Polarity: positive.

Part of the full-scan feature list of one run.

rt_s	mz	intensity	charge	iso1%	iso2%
182	145.931	1.9e1	-	-	-
182	114.971	1.5e1	-	-	-
182	156.969	1.2e1	-	-	-
183	757.186	1.3e1	-	-	-
183	186.959	4.3e1	-	-	-
184	112.963	2.0e1	-	-	-
184	700.140	1.4e1	-	-	-
184	143.955	1.1e1	-	-	-
185	151.990	2.0e1	-	-	-
186	158.005	1.2e1	-	-	-
187	159.966	1.8e1	-	-	-
187	229.155	5.7e1	-	-	-
187	157.082	3.3e1	-	-	-
187	112.013	1.2e1	-	-	-
188	115.969	1.6e1	-	-	-
188	117.935	1.2e1	-	-	-
188	111.981	1.6e1	-	-	-
189	700.153	2.3e1	-	-	-
190	145.928	2.0e1	-	-	-
190	156.971	1.3e1	-	-	-
191	146.057	3.7e1	-	-	-
192	190.082	2.5e1	-	-	-
192	115.965	1.6e1	-	-	-
192	159.967	1.4e1	-	-	-
192	192.067	2.1e1	-	-	-
193	114.974	2.0e1	-	-	-
194	353.087	4.6e1	-	-	-
194	483.049	4.2e1	-	-	-
194	115.961	1.6e1	-	-	-
195	562.242	6.0e1	-	-	-
195	186.957	4.2e1	-	-	-
197	727.200	1.8e1	-	-	-
197	359.229	6.1e1	-	-	-
197	494.156	2.1e1	-	-	-
197	112.018	1.6e1	-	-	-
198	420.135	1.9e1	-	-	-
198	338.085	4.8e1	-	-	-
198	114.971	1.6e1	-	-	-
198	169.983	1.5e1	-	-	-
198	154.991	1.5e1	-	-	-
199	117.960	1.4e1	-	-	-
199	111.983	1.7e1	-	-	-
199	375.228	1.1e1	-	-	-
200	110.018	1.4e1	-	-	-
200	117.939	1.3e1	-	-	-
203	524.742	2.4e1	-	-	-
203	115.965	2.2e1	-	-	-
204	551.917	1.9e1	-	-	-
206	147.047	1.7e1	-	-	-
206	111.983	1.8e1	-	-	-
208	169.975	1.7e1	-	-	-
209	262.119	1.5e1	-	-	-
211	112.957	1.4e1	-	-	-
211	114.972	1.8e1	-	-	-
211	159.966	1.4e1	-	-	-
213	332.056	2.5e1	-	-	-
213	112.016	2.1e1	-	-	-
213	117.092	6.5e1	-	-	-
213	163.095	3.7e1	-	-	-
214	127.076	3.9e1	-	-	-
214	279.141	2.1e1	-	-	-
214	100.510	1.4e1	-	-	-
214	110.018	1.3e1	-	-	-
215	113.965	6.8e1	-	-	-
215	377.186	1.6e1	-	-	-
216	1214.204	6.6e1	-	-	-
216	635.069	5.0e1	-	-	-
216	1163.311	4.0e1	-	-	-
216	607.119	1.3e1	-	-	-
217	603.130	6.7e1	-	-	-
217	608.609	4.5e1	-	-	-
217	681.080	3.9e1	-	-	-
217	683.083	1.9e1	-	-	-
217	436.174	4.2e1	1	44	-
217	693.080	3.7e1	1	55	-
217	130.161	1.9e1	-	-	-
217	427.154	1.6e1	-	-	-
219	130.969	7.1e1	-	-	-
219	177.056	6.2e1	1	11	-
221	141.961	4.3e1	-	-	-
221	293.119	4.3e1	-	-	-
221	442.122	2.2e1	-	-	-
221	159.964	1.7e1	-	-	-
222	186.959	4.8e1	-	-	-
222	171.997	1.6e1	-	-	-
223	143.960	1.1e1	-	-	-
223	114.976	1.6e1	-	-	-
224	406.158	2.4e1	-	-	-
225	141.959	5.1e1	-	-	-
225	154.998	1.2e1	-	-	-
226	743.211	4.2e1	-	-	-
227	265.158	5.9e1	-	-	-
227	145.932	2.1e1	-	-	-
227	666.087	1.3e1	-	-	-
228	604.132	3.0e1	-	-	-
228	607.602	7.3e1	2	96	-
228	680.067	6.6e1	-	-	-
228	1162.300	6.0e1	-	-	-
228	681.074	5.0e1	-	-	-
228	634.567	2.5e1	-	-	-
228	924.126	1.2e1	-	-	-
229	683.081	1.9e1	-	-	-
230	406.173	5.2e1	-	-	-
231	603.123	7.3e1	-	-	-
231	608.112	7.1e1	2	64	-
231	1214.200	6.6e1	-	-	-
231	406.165	5.3e1	-	-	-
231	338.548	3.7e1	-	-	-
231	609.099	3.0e1	-	-	-
231	318.037	2.9e1	-	-	-
231	545.119	1.3e1	-	-	-
232	600.117	5.6e1	2	49	-
232	676.086	1.4e1	-	-	-
232	605.135	1.2e1	-	-	-
233	587.133	6.4e1	-	-	-
233	1146.306	4.5e1	-	-	-
233	445.109	2.3e1	-	-	-
233	618.066	6.8e1	-	-	-
233	1182.210	5.6e1	-	-	-
233	591.598	4.2e1	-	-	-
233	593.115	3.2e1	-	-	-
234	548.157	3.9e1	-	-	-
234	341.137	2.1e1	-	-	-
234	215.074	2.3e1	-	-	-
235	723.088	5.2e1	-	-	-
235	458.230	2.5e1	-	-	-
235	451.123	2.5e1	-	-	-
236	627.161	5.3e1	-	-	-
236	1276.225	5.0e1	-	-	-
236	447.101	4.4e1	-	-	-
236	333.037	3.7e1	-	-	-
236	349.147	1.2e1	-	-	-
236	110.016	1.3e1	-	-	-
236	159.963	1.3e1	-	-	-
237	186.959	4.2e1	-	-	-
237	215.127	1.5e1	-	-	-
238	727.204	3.8e1	-	-	-
238	582.158	3.1e1	-	-	-
238	640.280	2.6e1	-	-	-
238	117.938	1.5e1	-	-	-
238	291.177	5.7e1	-	-	-
238	552.305	2.7e1	-	-	-
238	112.017	1.9e1	-	-	-
239	422.163	4.5e1	-	-	-
239	100.506	1.3e1	-	-	-
239	175.151	4.0e1	-	-	-
240	111.981	2.1e1	-	-	-
241	263.143	1.6e1	-	-	-
242	186.962	4.6e1	-	-	-
242	357.119	2.4e1	-	-	-
243	141.958	5.4e1	-	-	-
243	272.114	2.5e1	-	-	-
243	433.110	3.6e1	-	-	-
244	587.142	7.0e1	-	-	-
244	618.063	6.7e1	-	-	-
244	416.237	2.5e1	-	-	-
245	957.128	6.5e1	-	-	-
245	1294.189	3.5e1	-	-	-
245	111.984	1.8e1	-	-	-
246	1070.127	3.6e1	-	-	-
247	471.085	2.7e1	-	-	-
247	843.106	1.2e1	-	-	-
248	151.040	3.7e1	-	-	-
248	465.105	1.6e1	-	-	-
248	145.931	1.3e1	-	-	-
248	159.101	2.5e1	-	-	-
249	956.136	3.2e1	-	-	-
249	1066.172	1.5e1	-	-	-
249	1151.297	5.3e1	-	-	-
249	584.116	2.6e1	-	-	-
249	1153.282	1.6e1	-	-	-
250	591.609	6.6e1	2	116	-
250	618.569	3.2e1	-	-	-
250	610.265	3.0e1	-	-	-
250	1748.380	2.2e1	-	-	-
250	330.551	3.6e1	-	-	-
250	310.037	3.3e1	-	-	-
250	593.613	2.3e1	-	-	-
250	331.550	2.1e1	-	-	-
250	900.142	2.1e1	2	133	-
250	708.057	1.4e1	-	-	-
251	303.143	2.7e1	-	-	-
251	667.084	2.4e1	-	-	-
251	620.077	2.3e1	-	-	-
251	581.146	1.9e1	-	-	-
251	169.978	1.2e1	-	-	-
252	181.050	5.9e1	-	-	-
252	933.114	1.3e1	-	-	-
252	112.017	1.3e1	-	-	-
253	112.960	1.5e1	-	-	-
253	158.001	1.2e1	-	-	-
254	655.186	5.4e1	-	-	-
254	111.983	1.7e1	-	-	-
254	100.508	1.4e1	-	-	-
254	159.965	1.2e1	-	-	-
254	110.018	1.4e1	-	-	-
254	114.977	1.3e1	-	-	-
255	115.965	1.9e1	-	-	-
255	186.958	4.3e1	-	-	-
256	449.104	4.9e1	-	-	-
